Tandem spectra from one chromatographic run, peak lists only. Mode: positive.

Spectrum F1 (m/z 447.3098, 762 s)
445.362;100.0
445.264;79.6
445.325;69.8
121.068;36.6
235.125;33.2
442.255;30.2
360.307;29.1
239.162;28.5
188.978;27.3
151.042;26.7
175.110;26.7
393.193;26.7
247.185;26.2
331.173;25.6
431.200;25.6
318.219;25.0
386.239;25.0
391.187;25.0
107.970;24.4
165.092;24.4
177.049;24.4
261.061;24.4
333.280;24.4
149.065;23.8
307.179;23.3
309.163;23.3
311.239;23.3
321.205;23.3
391.247;23.3
175.957;22.7
219.122;22.7
319.186;22.7
329.162;22.7
389.162;22.7
355.228;22.1
273.145;21.5

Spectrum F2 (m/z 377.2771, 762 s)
375.243;100.0
107.970;18.3
361.202;17.7
275.155;17.3
319.143;16.3
163.075;15.9
181.089;15.9
205.083;15.9
321.159;15.9
291.247;15.2
153.089;14.9
291.155;14.9
173.128;14.2
234.138;14.2
239.131;14.2
332.231;14.2
309.125;13.5
207.095;13.1
233.188;13.1
289.257;13.1
177.017;12.8
263.120;12.8
195.168;12.5
317.226;12.5
119.007;12.1
141.088;12.1
153.050;12.1
279.151;11.8
311.119;11.8
375.148;11.8
306.210;11.4
121.096;11.1
361.679;11.1
374.220;11.1
375.292;11.1
374.378;10.4

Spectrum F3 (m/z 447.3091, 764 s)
445.357;100.0
445.331;78.1
445.296;54.9
445.250;50.5
265.138;37.9
388.322;34.0
106.950;33.5
174.931;33.5
277.142;32.5
380.305;31.1
111.082;30.1
385.046;27.7
429.267;26.7
387.283;25.7
158.964;25.2
261.144;25.2
237.159;24.8
303.232;24.8
359.309;24.8
242.005;24.3
392.211;23.3
368.841;22.8
179.003;22.3
249.188;22.3
319.189;22.3
329.243;22.3
184.169;21.8
387.236;21.8
427.306;21.8
200.100;21.4
231.102;21.4
304.120;21.4
393.209;21.4
423.874;21.4
317.144;20.9
275.118;20.4

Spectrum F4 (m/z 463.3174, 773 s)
461.269;100.0
461.363;93.8
226.956;74.5
460.398;68.3
443.358;67.3
405.219;64.3
189.087;60.2
193.083;56.1
202.875;55.1
158.966;54.1
388.288;54.1
121.101;53.1
163.078;53.1
347.194;53.1
427.233;53.1
277.138;52.0
335.154;52.0
345.194;52.0
263.117;51.0
299.098;51.0
228.237;50.0
123.080;49.0
156.077;49.0
237.142;49.0
365.208;48.0
460.353;48.0
321.191;46.9
349.199;45.9
376.279;45.9
123.936;44.9
279.194;44.9
302.228;44.9
372.317;44.9
125.020;43.9
292.121;43.9
348.274;43.9

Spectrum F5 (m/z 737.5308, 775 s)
226.950;100.0
362.924;58.7
498.911;58.7
735.495;52.4
430.913;46.8
387.247;42.8
134.978;41.3
329.100;40.5
333.364;39.7
536.855;39.7
123.111;38.9
163.078;38.1
232.123;36.5
602.855;36.5
669.383;36.5
315.155;35.7
417.327;35.7
522.584;35.7
395.066;34.9
294.946;34.1
336.916;34.1
518.386;34.1
639.736;34.1
666.402;34.1
226.980;33.3
320.168;33.3
394.912;33.3
583.173;33.3
400.811;32.5
502.335;32.5
626.604;32.5
283.943;31.7
333.095;31.7
391.321;31.7
487.408;31.7
625.563;31.7

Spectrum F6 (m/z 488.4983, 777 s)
429.337;100.0
226.948;80.7
216.920;72.5
471.342;70.4
292.192;59.2
486.496;59.2
319.188;55.1
158.967;54.1
287.116;53.1
122.042;50.0
301.170;50.0
307.147;50.0
401.331;50.0
441.318;50.0
486.312;49.0
197.130;48.0
383.221;48.0
405.186;48.0
111.013;47.0
429.198;47.0
207.098;45.9
457.298;45.9
193.086;44.9
246.144;44.9
349.244;44.9
123.076;43.9
380.289;43.9
455.275;43.9
221.114;42.9
485.274;42.9
469.329;41.9
485.390;41.9
177.094;40.8
230.933;40.8
307.193;39.8
404.302;39.8

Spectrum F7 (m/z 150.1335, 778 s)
135.104;100.0
134.097;36.3
120.082;27.4
121.075;24.0
99.904;20.6
118.021;20.6
118.050;19.6
137.083;19.1
136.106;16.2
106.064;12.7
121.105;11.3

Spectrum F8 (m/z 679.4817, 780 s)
200.951;100.0
226.949;85.6
379.242;84.4
551.334;83.2
664.467;79.6
677.415;79.6
113.069;77.1
217.206;67.5
552.335;67.5
130.159;66.3
439.200;66.3
407.204;63.9
194.123;62.7
270.965;61.5
403.018;61.5
275.049;57.9
291.165;57.9
338.998;55.5
106.949;54.2
217.041;54.2
258.184;54.2
320.193;54.2
173.164;53.0
181.092;53.0
343.227;53.0
408.378;53.0
488.456;53.0
557.469;53.0
396.944;51.8
606.383;51.8
166.062;50.6
305.215;50.6
520.570;49.4
591.435;49.4
609.411;49.4
632.507;49.4

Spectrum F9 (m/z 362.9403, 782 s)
226.955;100.0
158.965;98.2
361.270;84.6
361.235;55.2
305.132;21.9
123.047;21.5
361.159;20.1
265.182;19.7
360.225;18.6
225.076;18.3
249.149;17.2
301.210;17.2
340.052;17.2
345.214;17.2
289.136;16.5
90.994;16.1
275.202;16.1
304.222;16.1
313.202;16.1
277.058;15.8
159.997;15.4
178.980;15.4
284.330;15.4
343.146;15.4
90.974;15.1
181.125;15.1
291.116;15.1
305.173;15.1
159.972;14.7
295.058;14.7
360.187;14.7
179.105;14.3
319.176;14.3
207.099;14.0
319.870;14.0
360.251;14.0

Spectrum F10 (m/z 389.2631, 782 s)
247.095;100.0
387.291;93.5
316.200;77.9
152.109;64.9
229.828;63.6
387.276;58.5
319.180;57.1
157.095;55.9
387.172;55.9
239.169;53.3
165.051;52.0
187.109;52.0
319.223;52.0
161.054;50.7
261.214;50.7
323.196;50.7
332.189;49.4
300.153;48.1
385.174;48.1
274.157;46.8
319.105;46.8
387.235;46.8
189.162;45.5
199.106;45.5
204.094;45.5
304.149;45.5
321.164;45.5
235.136;42.9
343.895;41.6
364.749;41.6
375.262;40.3
163.073;39.0
203.111;39.0
387.392;39.0
147.123;37.7
329.210;37.7

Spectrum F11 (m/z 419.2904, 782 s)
417.296;100.0
417.255;75.4
307.192;62.3
417.373;58.0
237.114;50.0
417.227;50.0
204.150;47.8
217.042;47.1
210.056;43.5
187.085;39.8
200.096;39.1
373.302;38.4
285.133;36.2
125.023;35.5
263.167;34.8
143.088;34.1
287.085;34.1
135.115;33.3
251.129;32.6
293.144;31.9
226.964;31.1
359.249;31.1
174.062;30.4
223.125;30.4
261.149;30.4
404.271;29.7
125.105;29.0
251.094;29.0
271.166;29.0
305.213;29.0
350.198;29.0
396.446;29.0
217.084;28.3
296.153;28.3
107.083;27.5
127.036;27.5

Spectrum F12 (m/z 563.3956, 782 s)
226.952;100.0
158.964;27.0
284.296;19.0
282.318;16.0
561.355;14.3
560.435;13.5
510.565;11.8
225.011;10.3
481.821;10.2
95.858;9.8
500.367;9.8
560.339;9.5
122.096;9.3
239.098;8.8
209.229;8.7
256.264;8.7
461.344;8.7
253.139;8.5
454.504;8.5
195.097;8.3
272.166;8.3
561.472;8.3
298.924;8.0
561.405;8.0
303.192;7.8
353.225;7.8
391.268;7.8
435.241;7.8
263.118;7.7
206.132;7.5
427.095;7.5
485.279;7.5
497.340;7.5
561.269;7.5
257.269;7.3
284.337;7.3

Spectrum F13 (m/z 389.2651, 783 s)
387.232;100.0
113.052;60.0
178.993;51.3
124.087;48.7
141.019;44.3
180.105;44.3
273.168;44.3
331.223;42.6
251.096;41.7
317.137;41.7
188.975;40.9
232.129;40.0
209.079;39.1
275.122;38.3
153.096;36.5
274.152;35.7
333.162;34.8
157.060;33.9
236.100;33.9
296.340;33.9
307.043;33.9
383.182;33.9
123.038;32.2
335.121;32.2
215.119;31.3
251.127;31.3
319.175;29.6
333.226;29.6
111.078;28.7
174.059;28.7
215.014;28.7
237.138;28.7
261.077;28.7
320.186;28.7
331.144;28.7
331.180;28.7

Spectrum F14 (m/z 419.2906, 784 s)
417.304;100.0
207.135;58.8
215.125;57.3
417.247;49.6
361.206;48.9
294.162;47.3
123.084;38.9
203.104;35.9
216.921;35.9
380.184;35.9
349.136;35.1
179.062;34.4
179.102;34.4
385.281;34.4
181.116;32.8
107.075;32.1
193.088;32.1
158.961;31.3
277.182;30.5
345.246;30.5
417.148;30.5
317.212;29.8
359.202;29.8
173.128;29.0
319.179;29.0
135.077;28.2
207.102;28.2
325.123;28.2
123.040;26.0
235.131;26.0
263.165;26.0
264.193;26.0
292.117;26.0
347.216;26.0
362.270;26.0
287.989;25.2

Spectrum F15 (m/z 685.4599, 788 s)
683.356;100.0
430.909;76.8
226.954;72.8
615.313;67.7
683.626;61.7
242.928;59.6
227.969;54.6
517.490;54.6
463.359;52.5
582.348;51.5
471.228;49.5
360.020;48.5
369.228;48.5
176.092;47.5
667.333;47.5
434.932;46.5
553.376;46.5
621.713;46.5
199.038;45.5
281.053;45.5
292.955;44.5
349.189;43.4
617.452;43.4
683.503;43.4
344.869;42.4
402.919;42.4
293.204;41.4
343.001;41.4
361.267;41.4
403.327;41.4
422.921;41.4
620.879;40.4
643.533;40.4
650.941;40.4
235.135;39.4
434.534;39.4

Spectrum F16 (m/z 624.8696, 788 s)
226.951;100.0
158.963;41.9
216.922;26.9
622.428;24.3
218.921;23.5
621.411;23.2
623.353;22.9
362.944;21.4
487.538;17.7
286.943;15.3
227.955;14.5
581.771;14.5
221.116;13.7
230.930;13.5
371.281;13.5
172.981;13.2
277.236;13.2
327.003;12.9
364.171;12.4
345.172;11.9
217.929;11.6
312.297;11.6
489.346;11.6
307.155;11.3
360.182;11.3
361.279;11.3
299.123;11.1
367.414;11.1
411.102;11.1
414.321;11.1
557.454;11.1
622.487;10.8
122.095;10.6
347.187;10.6
360.847;10.6
502.869;10.6

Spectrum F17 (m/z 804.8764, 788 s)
226.953;100.0
430.918;96.0
362.928;88.5
158.966;62.5
294.942;40.5
634.870;36.0
522.599;32.5
498.897;28.5
661.859;28.5
523.602;24.5
536.995;24.5
500.900;23.5
131.900;23.0
327.900;23.0
692.833;22.5
242.918;21.5
325.061;21.5
447.895;21.5
514.199;21.5
728.818;21.5
331.191;21.0
415.269;21.0
539.192;21.0
566.886;21.0
438.197;20.5
537.557;20.5
243.935;20.0
325.188;20.0
515.482;20.0
349.125;19.5
488.264;19.5
507.214;19.5
522.242;19.5
660.845;19.5
295.112;19.0
430.990;19.0

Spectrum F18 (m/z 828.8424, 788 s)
226.951;100.0
420.887;51.2
355.071;37.8
556.861;34.0
352.897;33.2
294.938;27.1
490.888;22.7
362.925;22.2
430.909;21.6
216.924;18.9
825.550;18.6
321.168;17.0
299.061;16.4
760.587;16.4
405.219;14.5
498.886;14.5
624.876;14.2
151.069;14.0
566.889;14.0
221.083;13.4
320.215;12.9
323.081;12.9
363.962;12.9
365.068;12.9
512.950;12.6
758.470;12.6
234.123;12.3
627.860;12.3
284.988;12.1
291.129;12.1
352.959;12.1
421.886;12.1
741.061;12.1
572.286;11.5
173.162;11.2
273.142;11.2

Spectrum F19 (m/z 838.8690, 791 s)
430.913;100.0
362.924;83.6
226.950;82.2
498.899;27.4
294.937;20.8
158.962;18.4
431.913;14.0
702.856;12.9
566.890;11.5
335.144;7.9
227.953;6.9
634.875;6.8
500.902;5.1
378.912;4.6
233.176;4.5
430.847;4.5
322.729;4.4
156.944;4.1
299.159;4.1
326.943;4.1
770.856;4.1
243.934;4.0
221.118;3.9
289.134;3.9
230.158;3.8
326.067;3.8
701.100;3.8
821.109;3.8
334.170;3.6
565.268;3.6
638.934;3.6
267.981;3.5
331.226;3.5
370.881;3.5
837.180;3.5
327.171;3.5

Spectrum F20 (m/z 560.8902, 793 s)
288.921;100.0
220.934;24.2
226.951;21.4
424.901;19.8
290.924;18.9
242.928;18.2
289.919;18.2
288.952;17.6
310.915;17.6
239.060;17.0
358.905;16.7
158.969;15.7
557.331;14.8
125.089;14.5
448.833;14.5
486.877;14.5
287.090;14.1
333.280;14.1
90.978;13.2
312.197;12.9
395.066;12.9
242.147;12.6
296.905;12.6
352.898;12.6
356.912;12.6
473.800;12.6
537.182;12.6
547.578;12.6
308.264;12.3
272.897;12.0
308.901;12.0
418.918;11.6
446.837;11.6
499.341;11.6
522.394;11.6
559.256;11.6

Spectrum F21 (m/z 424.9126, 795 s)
288.925;100.0
214.917;75.2
232.927;70.0
250.942;63.7
220.938;40.0
362.895;35.3
392.333;29.5
230.896;27.9
333.036;27.4
372.877;27.4
304.891;26.8
137.060;26.3
159.116;26.3
370.207;26.3
140.146;25.3
292.253;24.7
221.903;24.2
237.107;24.2
282.903;24.2
317.899;24.2
358.871;24.2
140.051;23.2
211.133;23.2
227.065;23.2
326.887;23.2
221.228;22.6
384.894;22.6
158.928;22.1
234.969;22.1
251.131;22.1
344.876;22.1
397.070;22.1
123.073;21.6
215.040;21.6
215.917;21.6
295.156;21.1

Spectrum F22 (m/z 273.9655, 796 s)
158.927;100.0
232.923;61.0
174.900;32.2
113.968;27.8
217.946;27.8
202.909;25.4
156.886;24.9
194.892;24.9
214.917;22.9
170.950;22.4
144.931;21.5
176.938;21.5
261.061;21.5
187.929;21.0
206.920;20.5
230.044;20.5
231.902;20.5
128.949;20.0
200.878;20.0
178.892;19.5
264.860;19.5
158.886;19.0
193.896;19.0
131.881;18.5
156.073;18.5
162.910;18.5
193.066;18.1
204.064;18.1
158.956;17.6
186.925;17.6
115.961;17.1
134.091;17.1
140.915;17.1
200.853;17.1
169.085;16.6
260.907;15.6

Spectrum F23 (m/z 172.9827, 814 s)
156.980;100.0
104.903;82.3
138.949;72.6
152.954;70.9
129.071;69.3
88.982;67.7
137.046;66.1
106.992;62.9
130.905;59.7
117.948;58.1
119.925;25.8

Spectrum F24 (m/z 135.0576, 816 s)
121.086;100.0
105.055;34.6
116.930;30.0
122.080;29.2

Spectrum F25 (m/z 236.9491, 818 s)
136.919;100.0
181.977;68.8
169.932;58.1
126.014;45.5
201.924;42.0
169.971;41.1
168.934;40.2
184.977;40.2
199.147;40.2
154.979;36.6
216.939;33.9
161.913;33.0
203.927;33.0
201.864;32.2
218.943;32.2
184.937;31.2
195.922;31.2
183.920;30.3
151.961;29.5
234.942;29.5
156.970;28.6
217.032;26.8
233.903;25.9
138.963;25.0
191.143;23.2
97.126;21.4
168.916;21.4
168.976;17.0
167.105;11.6
154.927;8.0

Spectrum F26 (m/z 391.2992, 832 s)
149.024;100.0
150.026;68.3
317.137;37.3
238.897;35.7
327.867;35.7
389.257;31.0
262.894;30.2
329.198;30.2
356.918;29.4
278.138;27.0
121.033;26.2
213.023;25.4
257.977;25.4
198.883;24.6
263.815;23.8
264.319;23.8
335.180;23.8
145.006;20.6
206.917;19.8
319.880;13.5
192.872;8.7

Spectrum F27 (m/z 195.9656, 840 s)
156.962;100.0
174.977;37.0
116.934;35.3
91.054;33.0
120.956;30.6
136.923;28.3
175.974;24.9
177.929;24.3
106.989;23.1
138.949;23.1
138.966;23.1
125.006;22.0
116.975;21.4
154.900;16.2
61.070;15.0

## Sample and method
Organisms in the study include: Acropora, Porites
Acquired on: maXis
Extract: 70% methanol
Transect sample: D
Setting: Starbuck island
Method: maXis qTOF positive mode
Material: coral or algae tissue disc
Project: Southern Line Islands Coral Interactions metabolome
